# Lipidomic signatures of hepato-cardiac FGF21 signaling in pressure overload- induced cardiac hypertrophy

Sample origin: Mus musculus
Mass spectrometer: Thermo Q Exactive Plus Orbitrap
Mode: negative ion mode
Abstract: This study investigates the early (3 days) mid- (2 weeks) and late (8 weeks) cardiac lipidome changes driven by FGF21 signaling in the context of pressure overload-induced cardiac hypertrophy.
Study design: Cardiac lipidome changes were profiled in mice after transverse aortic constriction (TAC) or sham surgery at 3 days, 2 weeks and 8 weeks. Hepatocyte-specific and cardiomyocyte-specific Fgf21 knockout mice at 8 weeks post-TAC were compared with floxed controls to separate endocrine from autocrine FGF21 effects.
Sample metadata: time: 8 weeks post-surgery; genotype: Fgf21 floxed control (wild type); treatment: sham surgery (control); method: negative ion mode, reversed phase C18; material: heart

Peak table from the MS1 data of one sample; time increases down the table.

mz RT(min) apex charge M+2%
170.832 13.74 6.3e4 - -
335.014 13.74 6.3e4 - -
874.700 13.75 3.4e5 - -
832.625 13.75 1.0e5 - -
704.621 13.75 9.7e4 - -
178.977 13.75 6.7e4 - -
300.992 13.75 6.4e4 - -
268.986 13.75 5.8e4 - -
246.895 13.77 1.5e5 - -
219.875 13.77 1.4e5 - -
173.881 13.77 1.1e5 - -
197.851 13.77 1.0e5 - -
1055.733 13.77 8.9e4 - -
216.853 13.77 7.4e4 - -
597.055 13.77 5.8e4 - -
792.582 13.78 2.4e5 1 -
806.608 13.78 2.1e5 1 -
893.668 13.78 1.6e5 1 -
962.687 13.78 1.5e5 1 -
176.858 13.78 1.4e5 - -
668.576 13.78 1.2e5 - -
836.618 13.78 1.2e5 - -
1018.743 13.78 1.1e5 - -
900.671 13.78 9.5e4 1 -
180.889 13.78 6.7e4 - -
847.692 13.79 2.3e5 1 -
221.024 13.79 6.8e4 - -
885.708 13.82 1.5e5 - -
230.931 13.82 1.2e5 - -
491.034 13.82 6.7e4 - -
481.030 13.82 6.0e4 - -
746.611 13.83 9.9e4 - -
541.031 13.83 7.0e4 - -
743.636 13.83 6.6e4 - -
623.054 13.83 6.4e4 - -
381.020 13.83 6.3e4 - -
641.045 13.83 6.2e4 - -
973.670 13.84 3.4e5 1 27
799.673 13.84 2.2e5 1 -
758.608 13.84 1.8e5 1 -
927.680 13.84 1.7e5 1 -
861.594 13.84 9.8e4 - -
455.014 13.84 7.7e4 - -
840.623 13.84 7.2e4 - -
627.552 13.84 7.2e4 - -
515.015 13.84 7.0e4 - -
713.621 13.84 6.7e4 - -
583.040 13.84 6.2e4 - -
621.038 13.84 5.9e4 - -
537.018 13.84 5.8e4 - -
849.664 13.86 3.1e5 1 30
1008.622 13.86 1.9e5 1 -
1007.623 13.86 1.3e5 - -
746.614 13.86 1.1e5 - -
799.661 13.86 1.0e5 - -
473.283 13.86 9.9e4 - -
695.505 13.86 6.9e4 - -
808.624 13.87 1.2e5 - -
1100.770 13.88 3.0e5 1 39
862.655 13.88 1.7e5 1 -
176.858 13.88 1.5e5 - -
284.997 13.88 6.6e4 - -
513.019 13.88 6.5e4 - -
401.043 13.88 6.0e4 - -
749.589 13.89 4.0e5 1 -
888.671 13.89 2.2e5 - -
210.848 13.89 1.5e5 - -
782.608 13.89 1.3e5 1 -
230.988 13.89 8.8e4 - -
601.031 13.89 6.9e4 - -
1000.739 13.91 2.7e5 1 -
874.634 13.91 2.0e5 1 -
615.046 13.92 6.4e4 - -
889.674 13.94 1.2e5 - -
238.932 13.94 8.1e4 - -
1026.755 13.95 1.7e5 1 -
176.997 13.95 7.3e4 - -
682.592 13.97 2.9e5 - -
698.631 13.97 1.5e5 1 -
198.864 13.97 1.1e5 - -
212.997 13.97 8.0e4 - -
235.000 13.97 7.1e4 - -
255.026 13.97 6.9e4 - -
938.687 13.97 6.5e4 - -
203.940 13.98 3.8e5 - -
1007.733 13.98 3.6e5 1 19
206.942 13.98 3.0e5 - -
176.858 13.98 1.8e5 - -
210.848 13.98 1.7e5 - -
1033.749 13.98 1.3e5 1 -
200.997 13.98 1.0e5 - -
267.006 13.98 8.7e4 - -
421.012 13.98 8.3e4 - -
235.931 13.98 8.1e4 - -
159.978 13.98 7.1e4 - -
417.018 13.98 6.2e4 - -
1012.875 13.98 5.8e4 - -
493.050 13.98 5.8e4 - -
1076.770 14.00 1.4e5 1 -
826.634 14.00 9.6e4 - -
1028.865 14.00 8.8e4 - -
175.888 14.00 8.8e4 - -
230.988 14.00 6.4e4 - -
298.996 14.00 5.9e4 - -
873.679 14.02 3.4e5 - -
800.618 14.02 2.0e5 1 -
519.027 14.02 8.7e4 - -
413.006 14.02 5.9e4 - -
243.824 14.03 3.6e5 - -
210.848 14.03 1.4e5 - -
176.858 14.03 1.2e5 - -
308.998 14.03 5.9e4 - -
850.634 14.04 2.6e5 1 -
1052.770 14.04 2.5e5 1 30
429.037 14.06 5.8e4 - -
914.687 14.07 3.0e5 1 -
806.598 14.08 3.6e5 1 -
1057.750 14.08 2.0e5 1 -
862.712 14.08 1.5e5 1 -
230.988 14.08 8.3e4 - -
431.016 14.08 5.8e4 - -
176.858 14.10 1.4e5 - -
1084.774 14.10 1.0e5 1 -
746.614 14.11 1.0e5 - -
336.856 14.12 2.9e5 - -
657.057 14.12 7.1e4 - -
196.878 14.12 6.1e4 - -
395.015 14.12 5.8e4 - -
984.744 14.15 1.6e5 1 -
826.635 14.15 1.3e5 1 -
890.698 14.16 9.5e4 - -
209.004 14.16 7.5e4 - -
281.006 14.16 5.8e4 - -
694.637 14.17 1.1e5 - -
242.906 14.18 3.3e5 - -
200.939 14.18 3.1e5 - -
248.826 14.18 2.0e5 - -
338.858 14.18 1.3e5 - -
178.977 14.18 6.1e4 - -
201.858 14.20 2.3e5 - -
668.621 14.20 1.3e5 - -
629.025 14.20 5.9e4 - -
1125.850 14.21 1.1e5 1 -
1028.865 14.22 1.2e5 1 -
161.884 14.23 3.9e5 - -
244.823 14.23 3.8e5 - -
707.640 14.23 8.8e4 - -
216.853 14.23 8.1e4 - -
222.878 14.25 2.9e5 - -
155.886 14.25 2.6e5 - -
334.856 14.25 1.9e5 - -
210.848 14.25 1.9e5 - -
723.627 14.25 7.3e4 - -
230.988 14.25 6.8e4 - -
712.647 14.26 3.3e5 1 -
794.598 14.26 2.9e5 1 -
729.637 14.26 1.3e5 - -
784.624 14.26 6.5e4 - -
670.592 14.27 2.6e5 1 41
232.930 14.27 7.6e4 - -
182.986 14.27 7.5e4 - -
326.184 14.27 7.4e4 - -
515.052 14.27 6.7e4 - -
461.044 14.27 5.8e4 - -
202.856 14.27 5.8e4 - -
212.997 14.29 7.8e4 - -
397.031 14.29 7.2e4 - -
433.049 14.29 6.8e4 - -
647.053 14.29 6.5e4 - -
1037.777 14.29 5.8e4 - -
258.901 14.30 1.9e5 - -
330.858 14.30 1.6e5 - -
197.906 14.30 1.0e5 - -
222.874 14.30 9.4e4 - -
199.804 14.30 7.8e4 - -
201.847 14.30 7.6e4 - -
609.039 14.30 7.4e4 - -
565.049 14.30 7.0e4 - -
268.986 14.30 6.8e4 - -
367.040 14.30 6.2e4 - -
279.006 14.30 6.1e4 - -
381.020 14.30 5.8e4 - -
549.038 14.30 5.8e4 - -
199.850 14.32 4.0e5 - -
161.912 14.32 3.5e5 - -
195.854 14.32 3.5e5 - -
170.832 14.32 3.4e5 - -
637.590 14.32 3.3e5 1 -
207.878 14.32 3.1e5 - -
173.881 14.32 2.6e5 - -
204.878 14.32 2.6e5 - -
1011.873 14.32 2.3e5 1 -
168.835 14.32 2.1e5 - -
163.839 14.32 2.1e5 - -
176.858 14.32 1.9e5 - -
581.527 14.32 1.9e5 - -
1310.123 14.32 1.8e5 1 -
218.877 14.32 1.7e5 - -
249.892 14.32 1.7e5 - -
473.283 14.32 1.7e5 - -
165.836 14.32 1.6e5 - -
172.829 14.32 1.6e5 - -
197.807 14.32 1.6e5 - -
153.867 14.32 1.5e5 - -
279.172 14.32 1.5e5 - -
176.071 14.32 1.4e5 - -
725.642 14.32 1.4e5 1 -
713.621 14.32 1.3e5 - -
218.875 14.32 1.2e5 - -
155.864 14.32 1.1e5 - -
410.163 14.32 9.6e4 - -
219.832 14.32 8.8e4 - -
220.872 14.32 8.6e4 - -
212.910 14.32 8.5e4 - -
191.082 14.32 8.2e4 - -
224.871 14.32 8.1e4 - -
1027.867 14.32 8.0e4 - -
234.820 14.32 7.4e4 - -
247.109 14.32 7.3e4 - -
483.046 14.32 7.2e4 - -
607.060 14.32 6.7e4 - -
275.141 14.32 6.6e4 - -
397.227 14.32 6.4e4 - -
175.087 14.32 5.9e4 - -
169.007 14.32 5.9e4 - -
571.041 14.32 5.9e4 - -
1054.786 14.35 2.7e5 1 30
706.636 14.35 2.2e5 - -
293.180 14.35 1.3e5 - -
195.810 14.35 1.2e5 - -
1035.765 14.35 1.2e5 1 -
308.998 14.35 7.6e4 - -
152.910 14.35 7.0e4 - -
563.053 14.35 6.1e4 - -
639.029 14.35 5.9e4 - -
230.988 14.36 7.9e4 - -
435.028 14.36 6.5e4 - -
395.035 14.36 6.2e4 - -
247.000 14.39 1.1e5 - -
176.887 14.39 8.8e4 - -
174.887 14.40 6.3e4 - -
240.825 14.41 3.4e5 - -
234.929 14.41 1.4e5 - -
332.856 14.41 1.2e5 - -
172.889 14.41 9.2e4 - -
245.824 14.43 2.3e5 - -
176.858 14.43 1.9e5 - -
333.857 14.43 1.7e5 - -
499.041 14.43 6.1e4 - -
242.823 14.44 2.3e5 - -
890.687 14.44 1.4e5 1 -
887.724 14.44 1.0e5 1 -
304.866 14.44 7.2e4 - -
194.988 14.44 7.1e4 - -
839.620 14.44 6.8e4 - -
353.216 14.44 6.2e4 - -
779.599 14.45 2.7e5 1 -
1004.770 14.45 1.2e5 1 -
335.857 14.47 1.6e5 - -
237.867 14.47 5.8e4 - -
188.887 14.48 3.9e5 - -
916.703 14.48 1.1e5 1 -
245.004 14.48 6.8e4 - -
467.034 14.49 6.7e4 - -
180.972 14.53 6.1e4 - -
684.607 14.54 3.4e5 1 26
828.650 14.54 2.3e5 1 -
236.930 14.54 1.8e5 - -
826.512 14.54 8.0e4 - -
1012.775 14.55 2.6e5 1 26
199.850 14.55 2.5e5 - -
176.858 14.55 2.3e5 - -
180.988 14.55 1.2e5 - -
483.009 14.55 6.5e4 - -
233.930 14.57 1.2e5 - -
1493.950 14.59 3.0e5 1 35
1038.791 14.59 6.4e4 - -
245.004 14.60 6.8e4 - -
279.006 14.60 6.3e4 - -
230.988 14.60 6.3e4 - -
673.052 14.60 5.9e4 - -
746.617 14.61 1.0e5 - -
415.022 14.61 9.6e4 - -
152.885 14.63 8.6e4 - -
675.048 14.63 7.2e4 - -
661.032 14.63 6.9e4 - -
224.998 14.63 6.1e4 - -
563.034 14.63 5.9e4 - -
771.480 14.65 2.3e5 2 -
385.012 14.65 6.2e4 - -
581.044 14.65 6.1e4 - -
477.038 14.65 6.0e4 - -
641.045 14.66 7.2e4 - -
635.054 14.66 6.4e4 - -
691.042 14.66 6.1e4 - -
651.029 14.66 5.9e4 - -
539.035 14.67 6.1e4 - -
367.020 14.67 5.8e4 - -
351.009 14.68 1.2e5 - -
603.048 14.68 6.4e4 - -
610.562 14.70 7.8e4 - -
621.038 14.70 6.8e4 - -
275.141 14.70 6.3e4 - -
1056.802 14.71 3.4e5 1 25
150.888 14.71 2.5e5 - -
179.856 14.73 4.0e5 - -
211.849 14.73 3.7e5 - -
205.877 14.73 3.6e5 - -
208.848 14.73 3.2e5 - -
201.879 14.73 3.2e5 - -
247.892 14.73 3.2e5 - -
171.884 14.73 3.0e5 - -
204.878 14.73 3.0e5 - -
190.858 14.73 2.9e5 - -
178.855 14.73 2.5e5 - -
181.856 14.73 2.4e5 - -
161.912 14.73 2.4e5 - -
192.855 14.73 2.3e5 - -
211.846 14.73 2.2e5 - -
184.858 14.73 2.2e5 - -
212.845 14.73 2.1e5 - -
203.877 14.73 1.9e5 - -
170.832 14.73 1.9e5 - -
206.878 14.73 1.7e5 - -
696.652 14.73 1.6e5 1 -
219.875 14.73 1.6e5 - -
209.880 14.73 1.6e5 - -
163.839 14.73 1.6e5 - -
216.848 14.73 1.5e5 - -
165.836 14.73 1.4e5 - -
195.854 14.73 1.4e5 - -
239.868 14.73 1.3e5 - -
197.851 14.73 1.3e5 - -
218.877 14.73 1.3e5 - -
153.867 14.73 1.2e5 - -
213.846 14.73 1.2e5 - -
168.835 14.73 1.2e5 - -
234.820 14.73 1.1e5 - -
396.147 14.73 1.0e5 - -
237.867 14.73 8.9e4 - -
197.807 14.73 8.5e4 - -
173.881 14.73 8.2e4 - -
195.810 14.73 7.5e4 - -
249.892 14.73 6.9e4 - -
236.869 14.73 6.2e4 - -
214.846 14.74 3.1e5 - -
199.850 14.74 1.5e5 - -
210.845 14.74 1.2e5 - -
565.049 14.77 6.7e4 - -
1443.936 14.77 5.9e4 1 -
1469.951 14.78 3.5e5 1 -
209.004 14.78 7.6e4 - -
685.052 14.78 5.8e4 - -
230.931 14.79 6.2e4 - -
413.006 14.79 6.0e4 - -
708.652 14.80 2.9e5 1 -
647.053 14.80 6.2e4 - -
725.642 14.82 2.5e5 1 -
746.616 14.82 2.2e5 - -
509.044 14.85 7.2e4 - -
627.029 14.85 5.8e4 - -
569.025 14.86 7.1e4 - -
230.988 14.87 6.5e4 - -
1433.951 14.87 5.8e4 1 -
423.008 14.88 6.9e4 - -
395.015 14.88 6.4e4 - -
609.039 14.89 7.9e4 - -
843.594 14.89 7.5e4 1 -
563.017 14.89 7.3e4 - -
317.007 14.89 7.1e4 - -
573.057 14.89 7.0e4 - -
449.007 14.89 6.4e4 - -
555.030 14.89 6.4e4 - -
539.035 14.89 6.0e4 - -
839.620 14.89 5.8e4 - -
397.031 14.90 7.1e4 - -
334.998 14.90 6.5e4 - -
625.033 14.90 5.8e4 - -
859.589 14.91 1.8e5 - -
353.005 14.91 6.1e4 - -
207.878 14.92 1.1e5 - -
235.931 14.92 5.9e4 - -
182.861 14.94 3.1e5 - -
176.858 14.94 2.4e5 - -
214.851 14.94 2.0e5 - -
211.849 14.94 1.5e5 - -
214.846 14.94 1.3e5 - -
1395.934 14.94 1.3e5 1 -
258.901 14.94 6.5e4 - -
243.899 14.95 3.3e5 - -
210.848 14.95 2.9e5 - -
206.850 14.95 2.4e5 - -
245.895 14.95 1.2e5 - -
1040.806 14.95 1.1e5 1 -
205.877 14.95 8.3e4 - -
330.858 14.95 6.7e4 - -
169.007 14.98 6.5e4 - -
629.025 14.98 5.8e4 - -
212.997 14.99 9.9e4 - -
230.988 14.99 7.8e4 - -
